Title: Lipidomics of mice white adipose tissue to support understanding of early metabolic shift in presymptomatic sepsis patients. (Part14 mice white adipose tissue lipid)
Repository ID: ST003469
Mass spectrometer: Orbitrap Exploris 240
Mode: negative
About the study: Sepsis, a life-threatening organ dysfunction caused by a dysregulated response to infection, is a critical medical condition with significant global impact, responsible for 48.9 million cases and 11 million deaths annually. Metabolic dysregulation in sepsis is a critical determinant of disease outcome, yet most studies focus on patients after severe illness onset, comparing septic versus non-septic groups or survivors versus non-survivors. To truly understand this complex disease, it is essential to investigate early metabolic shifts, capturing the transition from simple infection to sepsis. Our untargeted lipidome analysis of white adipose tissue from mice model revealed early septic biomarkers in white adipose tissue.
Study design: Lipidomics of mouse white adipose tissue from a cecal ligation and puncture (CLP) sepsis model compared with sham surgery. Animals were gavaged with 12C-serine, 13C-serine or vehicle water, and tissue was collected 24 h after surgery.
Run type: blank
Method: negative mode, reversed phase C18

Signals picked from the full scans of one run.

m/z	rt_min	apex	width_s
731.834	20.77	6.8e4	7
568.840	20.82	7.8e4	91
444.891	20.83	8.3e4	106
704.814	20.84	6.9e4	35
326.903	20.85	7.1e4	3
554.213	20.85	6.3e4	11
296.890	20.88	1.0e5	202
565.834	20.89	5.9e4	75
355.158	20.92	6.1e4	33
376.903	20.93	8.7e4	82
500.852	20.93	8.7e4	117
432.865	20.94	7.3e4	24
425.865	20.94	5.7e4	110
367.906	20.95	2.3e5	156
435.894	20.95	1.4e5	98
299.919	20.95	1.2e5	173
442.894	20.96	2.5e5	112
503.881	20.96	1.1e5	99
231.932	20.97	2.1e5	229
605.888	20.97	1.3e5	97
636.827	20.97	7.2e4	69
306.919	20.98	3.5e5	148
238.932	20.98	2.9e5	212
578.869	20.98	2.8e5	41
673.875	20.98	1.0e5	41
308.917	20.98	9.9e4	98
311.944	20.98	7.0e4	9
420.899	20.98	6.8e4	5
284.925	20.98	6.3e4	9
510.881	20.99	2.3e5	89
646.856	20.99	2.2e5	8
352.912	20.99	1.2e5	8
662.833	20.99	1.0e5	9
379.931	20.99	9.4e4	7
633.822	20.99	9.0e4	5
809.847	20.99	7.4e4	8
918.806	20.99	7.1e4	9
488.887	20.99	6.1e4	8
692.849	20.99	6.1e4	10
552.822	20.99	5.8e4	12
714.843	21.00	2.1e5	5
782.829	21.00	1.7e5	5
893.807	21.00	1.4e5	5
556.816	21.00	1.2e5	7
689.844	21.00	1.2e5	4
205.988	21.00	1.2e5	21
795.799	21.00	9.8e4	7
701.809	21.00	9.7e4	7
741.859	21.00	9.4e4	7
402.884	21.00	9.0e4	5
557.834	21.00	8.9e4	5
580.866	21.00	8.8e4	10
624.861	21.00	8.2e4	7
1029.784	21.00	7.9e4	5
556.874	21.00	7.9e4	7
716.841	21.00	6.0e4	10
964.741	21.00	6.0e4	4
1051.773	21.00	5.8e4	3
235.926	21.01	1.1e6	11
202.079	21.01	8.8e5	9
371.901	21.01	6.8e5	7
439.888	21.01	4.9e5	8
507.876	21.01	4.0e5	5
702.877	21.01	3.4e5	6
643.850	21.01	3.3e5	5
343.994	21.01	2.8e5	10
575.863	21.01	2.7e5	5
711.837	21.01	2.5e5	6
779.824	21.01	2.3e5	6
770.865	21.01	2.2e5	6
838.852	21.01	2.0e5	5
488.828	21.01	1.8e5	11
624.803	21.01	1.6e5	4
915.799	21.01	1.6e5	3
847.811	21.01	1.5e5	7
841.795	21.01	1.4e5	3
757.832	21.01	1.3e5	6
825.818	21.01	1.1e5	5
906.840	21.01	1.1e5	5
727.812	21.01	1.1e5	7
659.824	21.01	1.0e5	7
983.787	21.01	1.0e5	4
621.858	21.01	9.9e4	5
233.931	21.01	9.5e4	11
961.795	21.01	9.4e4	3
863.785	21.01	9.4e4	6
408.933	21.01	9.2e4	11
692.790	21.01	8.5e4	9
553.871	21.01	8.4e4	7
760.779	21.01	8.3e4	9
705.820	21.01	8.3e4	8
1048.759	21.01	7.9e4	6
773.808	21.01	7.9e4	9
303.913	21.01	7.9e4	6
639.856	21.01	7.5e4	14
569.846	21.01	6.9e4	8
476.921	21.01	6.7e4	9
986.792	21.01	6.5e4	7
605.756	21.01	6.4e4	9
945.823	21.01	6.2e4	4
1045.756	21.01	6.1e4	6
905.772	21.01	6.1e4	9
896.751	21.01	6.0e4	6
544.908	21.01	5.9e4	7
227.493	21.01	5.8e4	7
931.771	21.01	5.7e4	4
248.960	21.03	1.9e6	8
316.948	21.03	1.8e6	7
520.910	21.03	1.3e6	6
588.897	21.03	1.2e6	6
384.935	21.03	1.2e6	7
294.953	21.03	7.9e5	9
656.885	21.03	7.8e5	6
724.872	21.03	5.4e5	5
792.860	21.03	4.2e5	5
536.884	21.03	4.1e5	5
634.890	21.03	3.7e5	6
740.846	21.03	3.5e5	5
203.087	21.03	3.3e5	11
468.896	21.03	3.1e5	6
498.915	21.03	3.0e5	7
808.833	21.03	3.0e5	5
860.847	21.03	2.7e5	5
876.820	21.03	2.2e5	4
990.803	21.03	2.1e5	3
928.834	21.03	1.6e5	5
944.807	21.03	1.6e5	4
400.909	21.03	1.5e5	9
1012.795	21.03	1.3e5	4
996.821	21.03	1.3e5	5
203.074	21.03	1.2e5	9
798.808	21.03	1.2e5	5
850.817	21.03	1.2e5	7
1006.778	21.03	1.2e5	4
892.794	21.03	1.2e5	5
776.814	21.03	1.1e5	7
730.821	21.03	1.1e5	9
974.826	21.03	1.0e5	5
1126.778	21.03	1.0e5	3
909.783	21.03	9.6e4	6
1064.810	21.03	9.3e4	5
760.836	21.03	9.2e4	7
996.757	21.03	9.0e4	7
594.843	21.03	8.9e4	49
1080.784	21.03	8.6e4	4
828.824	21.03	7.6e4	7
980.778	21.03	7.1e4	6
999.760	21.03	5.9e4	9
637.834	21.03	5.8e4	13
1012.733	21.03	5.8e4	7
908.775	21.03	5.7e4	9
452.922	21.04	1.3e6	7
362.940	21.04	1.2e6	7
226.966	21.04	1.0e6	11
378.918	21.04	6.3e5	12
582.880	21.04	5.1e5	8
604.871	21.04	4.9e5	5
718.854	21.04	4.7e5	6
566.903	21.04	4.0e5	7
446.905	21.04	4.0e5	11
672.859	21.04	3.8e5	5
430.928	21.04	3.6e5	8
786.841	21.04	3.3e5	7
854.829	21.04	2.5e5	6
802.817	21.04	2.2e5	5
922.816	21.04	2.1e5	6
870.804	21.04	1.5e5	5
938.791	21.04	1.3e5	5
866.796	21.04	1.2e5	5
1058.791	21.04	1.2e5	5
900.823	21.04	1.2e5	5
934.784	21.04	1.1e5	6
912.788	21.04	1.0e5	5
620.845	21.04	1.0e5	4
756.821	21.04	9.4e4	5
708.829	21.04	9.4e4	7
1028.769	21.04	9.1e4	3
818.790	21.04	8.6e4	8
784.830	21.04	8.4e4	6
1142.751	21.04	8.3e4	3
512.879	21.04	8.2e4	54
928.773	21.04	8.1e4	9
960.781	21.04	7.8e4	5
612.896	21.04	7.6e4	7
1074.765	21.04	7.5e4	5
977.768	21.04	7.5e4	7
572.853	21.04	7.5e4	11
1000.761	21.04	7.5e4	7
1068.747	21.04	7.4e4	7
680.883	21.04	7.4e4	6
882.773	21.04	7.2e4	5
347.003	21.04	6.9e4	4
396.891	21.04	6.9e4	8
736.829	21.04	6.8e4	5
393.893	21.04	6.6e4	8
484.871	21.04	6.0e4	5
896.809	21.04	5.7e4	10
650.867	21.05	4.9e5	7
514.893	21.05	4.8e5	8
310.931	21.05	4.0e5	16
